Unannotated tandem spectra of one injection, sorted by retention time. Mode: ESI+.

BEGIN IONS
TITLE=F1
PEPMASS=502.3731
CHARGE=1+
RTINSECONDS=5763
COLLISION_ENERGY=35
359.268 4
485.246 100
END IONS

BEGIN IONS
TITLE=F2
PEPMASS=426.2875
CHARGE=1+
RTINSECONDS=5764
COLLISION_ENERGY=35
145.087 5
215.087 7
216.085 5
229.000 7
238.086 6
239.280 16
248.130 8
255.948 9
278.233 6
281.270 13
299.039 9
315.288 8
324.068 5
327.169 6
332.276 26
337.248 5
339.205 6
341.240 5
348.976 8
380.216 9
380.836 8
384.251 5
389.147 7
390.955 15
395.324 20
407.219 13
408.271 100
409.345 28
END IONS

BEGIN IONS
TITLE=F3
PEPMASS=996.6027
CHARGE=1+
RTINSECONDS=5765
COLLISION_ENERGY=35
329.162 7
353.304 6
431.225 5
520.336 4
653.358 4
697.453 3
699.104 3
741.324 5
771.187 7
797.725 3
832.600 3
875.060 8
875.694 6
960.817 5
979.263 100
END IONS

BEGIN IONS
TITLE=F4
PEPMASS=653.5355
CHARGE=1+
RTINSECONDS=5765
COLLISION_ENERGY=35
265.327 4
321.154 5
371.294 14
401.231 8
417.213 10
439.534 3
443.445 23
445.317 5
471.384 4
523.374 9
563.174 8
567.409 6
599.846 22
604.558 3
610.960 5
618.524 4
622.114 5
635.539 100
637.685 6
END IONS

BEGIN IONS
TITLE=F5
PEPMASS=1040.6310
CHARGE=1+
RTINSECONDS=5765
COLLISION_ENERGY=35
328.140 15
401.030 50
417.074 35
477.042 38
521.730 37
697.055 18
769.501 12
786.134 19
870.336 36
919.411 12
920.626 100
936.864 11
980.509 10
1023.624 54
1024.326 95
END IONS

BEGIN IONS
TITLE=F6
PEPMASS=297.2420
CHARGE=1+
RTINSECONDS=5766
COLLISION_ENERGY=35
281.142 100
END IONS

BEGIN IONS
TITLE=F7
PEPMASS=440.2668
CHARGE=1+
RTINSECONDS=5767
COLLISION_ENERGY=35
147.040 15
183.047 21
200.893 66
204.954 10
211.005 24
247.222 15
267.278 11
281.065 34
308.205 52
325.974 28
369.067 58
386.891 24
399.482 58
409.339 34
421.310 29
422.047 79
423.277 100
424.733 34
425.494 50
END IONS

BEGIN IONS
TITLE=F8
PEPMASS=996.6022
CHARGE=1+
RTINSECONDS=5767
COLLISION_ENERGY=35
329.195 10
333.687 5
353.182 4
397.086 4
477.317 16
567.503 5
593.337 5
732.412 3
740.965 4
771.113 11
875.377 23
879.289 3
891.444 10
979.283 100
END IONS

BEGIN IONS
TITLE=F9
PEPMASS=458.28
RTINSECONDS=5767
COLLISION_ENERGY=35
179.064 3
314.678 7
440.434 9
441.333 100
END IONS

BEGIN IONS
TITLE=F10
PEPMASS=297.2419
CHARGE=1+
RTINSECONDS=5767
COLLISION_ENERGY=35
263.236 4
281.200 100
END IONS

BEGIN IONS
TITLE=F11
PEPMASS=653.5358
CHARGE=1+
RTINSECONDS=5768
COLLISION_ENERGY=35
337.137 4
387.166 5
389.407 12
390.210 6
401.170 10
403.236 3
438.651 5
459.247 4
497.239 4
523.603 6
581.507 8
588.693 4
597.649 6
599.724 13
606.977 4
635.526 100
636.317 21
637.027 4
637.630 11
END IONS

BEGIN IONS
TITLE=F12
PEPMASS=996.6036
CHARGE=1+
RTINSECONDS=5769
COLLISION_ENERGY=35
311.323 5
329.185 9
373.289 4
433.126 3
463.173 5
477.280 8
567.306 4
743.188 5
765.482 3
771.194 3
785.005 3
787.330 8
787.985 3
803.332 5
875.281 27
891.199 4
935.313 3
979.383 100
END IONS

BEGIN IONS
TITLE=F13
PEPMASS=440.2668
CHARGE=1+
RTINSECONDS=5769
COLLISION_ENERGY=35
129.108 5
132.875 7
185.068 10
189.048 8
193.247 5
211.237 9
225.110 6
277.263 13
279.072 6
281.198 18
287.326 5
295.149 10
304.201 7
330.260 8
337.216 6
338.159 10
353.333 15
369.725 13
376.325 5
384.218 15
386.992 50
394.121 5
399.011 9
404.747 5
409.094 8
410.222 8
421.875 100
423.374 22
END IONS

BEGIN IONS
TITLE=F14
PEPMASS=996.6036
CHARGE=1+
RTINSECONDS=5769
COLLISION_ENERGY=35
288.194 13
328.812 9
330.096 6
354.114 14
357.219 11
390.739 9
417.100 10
447.302 12
462.932 8
477.171 24
520.993 9
523.213 9
591.415 12
611.128 5
638.475 5
655.443 14
681.379 5
697.354 6
741.201 7
771.437 5
859.392 9
875.521 57
876.437 15
935.536 7
979.434 74
980.336 100
980.938 19
984.522 12
END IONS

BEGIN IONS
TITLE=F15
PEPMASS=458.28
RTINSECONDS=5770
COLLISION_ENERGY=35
439.510 3
441.301 100
END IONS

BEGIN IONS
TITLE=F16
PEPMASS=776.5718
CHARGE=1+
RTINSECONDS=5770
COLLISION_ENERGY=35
309.084 11
323.135 6
341.258 55
471.306 23
503.517 29
506.440 8
543.414 18
601.221 12
616.679 21
655.587 26
729.680 24
759.270 100
END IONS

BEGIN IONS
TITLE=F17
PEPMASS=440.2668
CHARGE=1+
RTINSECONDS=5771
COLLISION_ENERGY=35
131.041 9
133.022 14
160.894 7
165.082 10
195.171 8
210.975 22
214.982 16
225.081 12
256.946 9
280.793 8
281.754 5
293.253 6
371.296 18
372.958 24
379.074 8
380.076 11
386.284 18
394.421 12
403.827 35
405.164 17
411.488 35
412.849 12
421.507 100
422.378 94
423.028 35
END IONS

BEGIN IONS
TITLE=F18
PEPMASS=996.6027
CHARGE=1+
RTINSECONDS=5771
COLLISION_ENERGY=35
309.171 5
310.275 7
311.225 4
329.181 5
351.116 3
372.298 4
373.377 3
374.875 4
381.230 4
383.454 5
431.347 4
441.225 4
461.234 9
477.214 11
478.226 4
530.728 5
567.608 6
569.859 3
594.245 4
637.247 8
743.323 4
787.134 15
875.251 41
876.466 14
885.454 4
979.378 100
980.293 62
980.940 5
END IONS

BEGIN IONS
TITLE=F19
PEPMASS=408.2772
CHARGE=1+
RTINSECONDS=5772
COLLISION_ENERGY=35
118.909 7
159.046 4
161.039 26
169.203 11
200.766 14
250.898 6
281.085 19
285.201 13
287.032 21
294.260 8
302.098 10
302.961 9
313.299 11
341.321 6
346.366 5
348.342 5
351.092 6
352.260 24
354.950 20
355.654 14
357.318 8
359.210 34
367.154 7
372.301 28
372.978 44
377.252 8
390.196 100
391.217 32
END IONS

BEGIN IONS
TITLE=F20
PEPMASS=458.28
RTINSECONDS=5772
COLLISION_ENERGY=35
315.181 4
440.331 14
441.329 100
END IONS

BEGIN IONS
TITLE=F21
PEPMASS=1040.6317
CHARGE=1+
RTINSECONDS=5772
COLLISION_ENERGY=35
368.441 14
437.725 34
443.495 38
444.526 29
485.120 14
520.796 12
601.612 12
652.740 8
758.559 35
876.633 10
920.061 28
1023.460 23
1024.437 100
END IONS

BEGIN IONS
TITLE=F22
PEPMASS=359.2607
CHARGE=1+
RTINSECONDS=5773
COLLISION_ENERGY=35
247.117 10
251.276 30
265.191 15
323.227 5
341.320 100
END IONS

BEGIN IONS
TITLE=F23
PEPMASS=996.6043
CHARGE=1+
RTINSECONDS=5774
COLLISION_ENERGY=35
313.173 10
329.034 3
369.449 3
371.264 9
401.331 3
418.939 3
443.171 4
477.194 8
478.312 6
521.080 3
547.243 5
549.165 10
593.569 4
615.703 4
638.019 12
700.401 4
744.718 4
772.459 12
787.041 4
875.206 34
876.286 16
931.847 3
961.159 4
979.345 100
980.410 78
END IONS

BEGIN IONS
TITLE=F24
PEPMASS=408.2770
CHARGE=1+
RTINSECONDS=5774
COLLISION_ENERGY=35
142.889 8
147.111 7
163.213 6
169.221 8
178.922 7
211.156 7
225.188 5
243.178 15
247.087 6
264.838 14
287.081 7
312.282 6
323.264 15
327.170 9
337.037 8
341.319 13
343.051 9
346.336 6
350.371 6
355.244 17
356.979 6
359.196 64
362.269 16
372.755 27
376.255 9
389.201 7
390.309 100
391.282 38
END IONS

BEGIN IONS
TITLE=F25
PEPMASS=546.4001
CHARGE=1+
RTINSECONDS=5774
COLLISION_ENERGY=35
291.352 7
403.110 9
515.860 3
518.520 4
527.738 4
528.797 17
529.406 100
END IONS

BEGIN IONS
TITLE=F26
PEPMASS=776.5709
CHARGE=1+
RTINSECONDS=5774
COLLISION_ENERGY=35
265.242 4
333.233 7
355.338 17
357.163 11
397.352 9
411.314 13
455.052 15
459.317 5
465.660 6
503.193 20
507.062 8
510.492 4
526.904 4
543.306 17
551.417 13
561.189 39
601.173 4
609.220 4
655.281 75
663.429 16
699.925 16
722.914 5
732.357 6
740.420 16
741.705 16
757.604 12
758.396 23
759.508 100
END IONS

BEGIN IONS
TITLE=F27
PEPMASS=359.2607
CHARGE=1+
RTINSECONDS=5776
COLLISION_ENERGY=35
132.899 3
233.290 3
247.208 6
251.283 35
265.307 14
315.339 5
341.291 100
END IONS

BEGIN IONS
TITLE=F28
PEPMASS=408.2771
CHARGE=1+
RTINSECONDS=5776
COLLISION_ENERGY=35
125.001 16
137.172 11
177.005 10
200.956 11
209.253 7
221.087 11
237.180 8
252.985 10
278.255 15
287.088 12
294.899 15
316.301 4
320.390 11
321.217 15
331.398 22
336.244 13
341.218 34
355.231 13
359.294 45
372.073 6
373.318 19
390.105 100
391.417 36
403.209 7
END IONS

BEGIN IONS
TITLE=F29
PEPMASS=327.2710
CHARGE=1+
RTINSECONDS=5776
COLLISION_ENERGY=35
213.096 3
214.124 4
228.141 4
249.005 5
250.195 6
279.233 6
297.108 14
310.245 100
END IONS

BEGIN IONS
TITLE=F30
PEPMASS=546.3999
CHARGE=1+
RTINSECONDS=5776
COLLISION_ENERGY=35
213.073 5
361.401 3
403.284 5
485.575 4
529.329 100
END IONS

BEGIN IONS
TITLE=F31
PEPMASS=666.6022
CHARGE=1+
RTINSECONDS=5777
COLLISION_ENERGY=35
283.180 52
421.194 21
425.367 68
542.528 67
599.490 22
616.311 21
620.352 83
648.720 100
649.523 70
END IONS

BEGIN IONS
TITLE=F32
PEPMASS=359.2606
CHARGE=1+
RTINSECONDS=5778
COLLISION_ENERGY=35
247.254 6
251.229 40
315.225 3
341.282 100
END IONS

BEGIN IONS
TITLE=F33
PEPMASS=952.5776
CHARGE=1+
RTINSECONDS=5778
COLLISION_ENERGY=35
277.231 4
329.069 15
373.282 5
431.385 6
433.359 5
463.332 3
477.298 19
478.046 4
485.320 3
533.616 5
567.054 5
627.115 4
681.633 3
682.905 6
787.301 6
831.444 45
853.241 4
935.319 100
936.197 10
END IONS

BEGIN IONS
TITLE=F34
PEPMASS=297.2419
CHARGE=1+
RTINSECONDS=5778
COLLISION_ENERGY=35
257.070 4
263.226 7
281.176 100
END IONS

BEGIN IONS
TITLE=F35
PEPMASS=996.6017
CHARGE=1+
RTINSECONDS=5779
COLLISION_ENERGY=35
329.121 3
355.256 13
356.422 15
357.266 10
476.875 5
478.406 11
522.311 6
593.545 23
638.109 37
727.172 11
743.458 23
788.437 9
830.448 21
848.050 13
875.212 24
876.263 36
892.606 16
898.652 13
936.491 35
938.748 37
979.881 82
980.569 100
981.454 59
END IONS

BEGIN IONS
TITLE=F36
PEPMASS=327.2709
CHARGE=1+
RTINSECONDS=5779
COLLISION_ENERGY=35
214.054 5
226.867 3
249.100 4
250.112 11
279.206 4
292.160 3
297.020 7
310.209 100
311.168 7
END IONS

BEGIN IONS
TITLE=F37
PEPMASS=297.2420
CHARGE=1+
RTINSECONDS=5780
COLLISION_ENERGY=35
197.009 7
221.252 3
239.172 9
279.201 100
END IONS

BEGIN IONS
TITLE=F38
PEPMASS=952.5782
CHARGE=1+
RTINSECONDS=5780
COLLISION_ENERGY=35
329.217 8
353.355 3
400.840 3
477.357 3
519.336 4
521.417 3
829.310 4
831.258 30
847.453 6
933.889 3
935.467 100
936.871 4
END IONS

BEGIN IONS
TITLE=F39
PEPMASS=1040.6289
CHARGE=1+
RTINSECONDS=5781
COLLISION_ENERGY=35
313.216 3
327.137 3
353.143 3
423.074 6
445.251 7
461.131 7
504.835 3
507.321 7
515.706 7
523.121 5
547.212 4
567.042 8
650.833 4
699.402 7
767.950 7
875.470 6
919.312 25
1023.344 100
END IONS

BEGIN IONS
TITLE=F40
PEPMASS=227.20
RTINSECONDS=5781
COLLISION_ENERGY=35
191.227 27
209.190 100
END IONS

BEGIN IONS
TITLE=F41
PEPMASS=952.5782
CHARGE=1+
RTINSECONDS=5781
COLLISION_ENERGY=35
329.376 7
330.292 6
417.386 11
418.230 4
431.880 6
478.323 13
487.474 4
510.483 4
567.273 4
628.475 4
637.385 3
653.929 4
665.690 4
727.609 7
728.377 3
788.351 7
831.092 19
832.423 48
917.906 3
935.645 53
936.515 100
END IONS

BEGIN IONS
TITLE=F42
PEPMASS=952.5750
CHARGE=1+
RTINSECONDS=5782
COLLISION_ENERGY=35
309.278 5
329.233 7
352.844 4
357.239 4
373.093 6
419.266 5
463.336 5
477.310 8
598.369 3
611.340 4
727.305 6
741.570 4
803.048 5
831.311 47
846.944 3
891.265 9
933.767 3
935.328 100
END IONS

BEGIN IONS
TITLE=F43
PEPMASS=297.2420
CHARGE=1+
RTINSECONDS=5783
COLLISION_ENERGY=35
138.917 6
197.025 8
239.092 12
261.068 4
279.217 100
END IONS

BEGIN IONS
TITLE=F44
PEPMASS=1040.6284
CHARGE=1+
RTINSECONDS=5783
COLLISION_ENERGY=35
308.671 3
396.843 4
415.298 4
417.119 13
463.299 5
521.134 10
529.385 5
566.844 15
593.066 18
611.204 7
697.415 5
840.034 13
883.034 12
891.148 4
919.498 100
935.964 11
979.282 15
1023.505 48
END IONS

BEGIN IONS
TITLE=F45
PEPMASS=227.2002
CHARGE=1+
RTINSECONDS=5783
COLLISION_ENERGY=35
129.062 3
143.134 5
157.000 5
171.031 4
191.172 26
209.160 100
END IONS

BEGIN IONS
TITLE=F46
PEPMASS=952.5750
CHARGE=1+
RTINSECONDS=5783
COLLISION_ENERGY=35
311.201 3
419.398 6
428.905 3
477.312 4
478.305 11
520.989 6
698.647 5
725.622 4
831.400 19
832.356 32
879.244 3
917.744 3
918.614 4
935.480 14
936.373 100
END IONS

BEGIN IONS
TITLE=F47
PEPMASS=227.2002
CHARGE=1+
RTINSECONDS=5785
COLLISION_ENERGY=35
143.037 8
171.077 4
191.187 31
209.089 100
END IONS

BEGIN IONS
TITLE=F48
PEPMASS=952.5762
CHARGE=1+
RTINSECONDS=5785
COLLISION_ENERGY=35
312.765 4
329.145 12
353.235 4
373.117 3
397.051 4
418.371 3
445.438 3
463.904 5
477.511 4
481.725 5
520.839 5
567.548 4
568.435 5
612.299 5
696.150 3
700.580 4
744.158 7
814.254 4
831.007 10
832.391 54
848.052 5
891.468 4
906.859 5
935.403 68
936.462 100
END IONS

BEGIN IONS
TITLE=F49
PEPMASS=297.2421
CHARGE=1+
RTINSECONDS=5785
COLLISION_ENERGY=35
139.086 3
153.085 3
196.970 9
239.290 11
279.183 100
END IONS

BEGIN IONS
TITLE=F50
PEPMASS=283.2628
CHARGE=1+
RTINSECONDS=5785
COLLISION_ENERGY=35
80.898 9
92.955 5
96.974 7
99.093 5
100.964 7
109.111 5
115.062 8
123.073 4
125.131 4
148.807 12
150.920 7
155.196 6
164.951 5
169.044 8
185.182 4
195.158 7
198.919 8
205.142 3
210.833 4
225.122 16
226.816 6
237.194 6
239.231 7
247.180 50
265.269 100
END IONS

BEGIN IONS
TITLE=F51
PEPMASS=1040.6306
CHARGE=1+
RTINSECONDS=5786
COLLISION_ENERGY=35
315.866 12
329.102 20
372.708 22
386.961 23
441.283 36
523.456 26
655.357 49
681.848 14
683.513 32
709.323 29
784.879 13
796.049 5
828.537 7
829.339 9
847.717 12
875.071 48
880.085 15
907.072 15
919.313 30
935.149 16
959.314 22
1021.784 14
1023.316 100
END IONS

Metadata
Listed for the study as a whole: food metagenome, blank sample
MS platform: LTQ-FT (Thermo Fisher Scientific)
Run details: food: Yogurt; organism: food metagenome
Title: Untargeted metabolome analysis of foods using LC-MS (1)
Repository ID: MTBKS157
